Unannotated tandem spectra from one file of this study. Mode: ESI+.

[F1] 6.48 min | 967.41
>25%: 924.46, 945.82, 951.96, 967.45.

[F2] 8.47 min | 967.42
>25%: 949.24, 967.44. 5-25%: 884.57.

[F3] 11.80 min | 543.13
>25%: 381.13. 5-25%: 363.23.

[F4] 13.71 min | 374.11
>25%: 181.99. 5-25%: 165.05, 198.09, 356.15, 357.25, 365.11. <5%: 161.04.

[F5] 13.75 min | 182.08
>25%: 164.98. 5-25%: 135.95.

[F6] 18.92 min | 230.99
>25%: 184.94. 5-25%: 141.93, 213.02, 213.96, 221.71. <5%: 143.07.

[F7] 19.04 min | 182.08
>25%: 135.94, 164.92.

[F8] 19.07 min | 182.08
>25%: 136.05, 165.00.

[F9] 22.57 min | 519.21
>25%: 483.28, 501.20. 5-25%: 160.02, 211.18, 237.32, 341.69, 368.36, 385.32, 386.28, 400.67, 403.61, 408.27, 427.66, 435.42, 458.25, 502.42. <5%: 177.20, 339.51, 367.09, 398.17, 414.58, 484.52.

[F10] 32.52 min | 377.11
>25%: 129.00, 341.05. 5-25%: 213.02, 230.94, 358.37, 359.15. <5%: 126.90.

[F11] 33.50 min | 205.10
>25%: 188.03.

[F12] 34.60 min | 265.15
>25%: 177.05, 248.10. 5-25%: 113.94, 114.91, 151.99, 206.16.

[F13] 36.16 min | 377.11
>25%: 128.99, 341.05. 5-25%: 213.04, 230.93.

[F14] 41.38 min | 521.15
>25%: 503.26. 5-25%: 212.95, 230.86, 248.91, 341.15, 356.83, 374.93, 393.07, 504.29.

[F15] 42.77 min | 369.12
>25%: 193.07, 215.09, 235.11, 333.18. 5-25%: 187.14, 197.05, 232.96, 276.96, 305.20, 351.24. <5%: 136.98, 168.99, 315.16.

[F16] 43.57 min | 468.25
>25%: 204.03, 234.20, 292.22, 322.30, 451.31. 5-25%: 146.95, 177.08, 248.20, 274.26, 275.15, 304.22, 318.23, 450.35.

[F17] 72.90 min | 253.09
>25%: 150.97, 253.09. 5-25%: 151.98, 226.17, 236.14, 239.17. <5%: 103.37, 129.02, 129.95, 152.96, 161.93, 168.11, 172.11, 176.01, 194.12, 206.13, 208.09, 209.98, 218.10, 223.25, 224.19, 238.13.

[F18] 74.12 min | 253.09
>25%: 150.97, 151.98, 253.09. 5-25%: 168.05, 226.15, 236.06, 239.02. <5%: 128.89, 130.02, 158.33, 170.04, 179.00, 186.13, 187.94, 193.82, 197.97, 206.08, 208.12, 210.10, 212.14, 218.08, 237.99.

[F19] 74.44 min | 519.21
>25%: 171.33, 384.99, 435.51, 501.18. 5-25%: 248.25, 276.15, 326.55, 327.35, 331.09, 355.67, 375.48, 426.24, 428.89, 440.26, 461.14, 476.14, 477.25, 483.58, 487.56, 492.48, 502.24, 509.76.

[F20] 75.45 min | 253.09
>25%: 150.94, 235.17, 253.09. 5-25%: 128.86, 151.92, 182.08, 184.99, 207.10, 217.08, 225.16, 238.09. <5%: 127.03, 211.14, 239.13.

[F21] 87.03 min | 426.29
>25%: 408.27, 409.07, 417.72. 5-25%: 155.05, 176.30, 205.16, 234.82, 239.64, 265.04, 281.04, 298.15, 305.85, 310.88, 323.37, 325.51, 353.29, 366.43, 372.44, 384.88, 390.21, 391.32, 407.35.

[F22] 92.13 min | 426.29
>25%: 339.35, 380.32, 391.11, 408.28. 5-25%: 133.20, 156.89, 163.14, 193.07, 196.92, 198.44, 229.12, 241.18, 283.06, 286.08, 299.15, 316.19, 319.34, 324.38, 336.60, 337.26, 354.37, 409.22.

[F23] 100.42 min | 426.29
>25%: 408.28. 5-25%: 173.09, 181.01, 184.86, 219.22, 229.19, 262.92, 275.49, 281.36, 304.84, 329.17, 330.29, 331.31, 339.39, 341.12, 352.21, 366.12, 380.29, 390.43, 398.54, 407.62, 409.86.

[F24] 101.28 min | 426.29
>25%: 407.64, 408.29. 5-25%: 135.91, 151.20, 167.27, 171.60, 172.26, 175.14, 221.35, 227.98, 239.34, 245.12, 281.25, 292.46, 309.35, 315.31, 348.73, 349.37, 366.61, 390.64, 394.22, 395.19.

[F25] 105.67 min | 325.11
>25%: 268.12. 5-25%: 269.21, 288.84. <5%: 315.50.

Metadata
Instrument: LTQ-FT
